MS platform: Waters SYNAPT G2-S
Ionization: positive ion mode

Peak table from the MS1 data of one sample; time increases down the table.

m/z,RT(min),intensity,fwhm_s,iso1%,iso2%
171.139,0.27,1.1e3,15,-,-
717.464,0.32,1.1e3,15,-,-
157.133,0.60,8.0e3,14,-,-
317.016,0.60,4.7e3,9,-,-
130.050,0.65,4.6e3,12,-,-
184.073,0.65,4.3e3,15,-,-
175.119,0.70,5.9e3,18,-,-
246.181,0.70,5.4e3,9,-,-
664.116,0.70,4.5e3,12,-,-
266.172,0.70,4.0e3,40,-,-
308.091,0.70,2.6e3,12,-,-
289.154,0.70,2.5e3,110,-,-
156.077,0.75,4.9e3,15,-,-
110.071,0.75,4.8e3,15,-,-
717.465,0.75,1.9e3,23,-,-
249.156,0.75,1.2e3,23,-,-
343.295,0.81,6.4e3,9,-,-
337.236,0.81,1.8e3,32,-,-
264.133,0.86,1.9e3,23,-,-
183.132,0.86,1.4e3,23,-,-
577.368,0.86,1.4e3,23,-,-
408.308,0.91,1.0e4,14,-,-
288.253,0.91,7.4e3,14,-,-
996.599,0.91,4.3e3,20,-,-
331.214,0.91,1.6e3,96,-,-
310.235,0.96,7.4e3,17,-,-
468.389,0.96,5.1e3,14,-,-
407.336,0.96,3.5e3,232,-,-
363.310,0.96,3.3e3,17,-,-
129.102,0.96,1.8e3,151,-,-
139.050,0.96,1.8e3,119,-,-
207.160,0.96,1.7e3,23,-,-
231.251,0.96,1.5e3,55,-,-
170.130,0.96,1.5e3,38,-,-
503.329,0.96,1.4e3,26,-,-
325.271,0.96,1.3e3,41,-,-
312.362,1.04,1.1e4,14,-,-
516.303,1.04,6.8e3,11,37,-
255.232,1.04,2.6e3,46,-,-
146.980,1.04,2.3e3,148,-,-
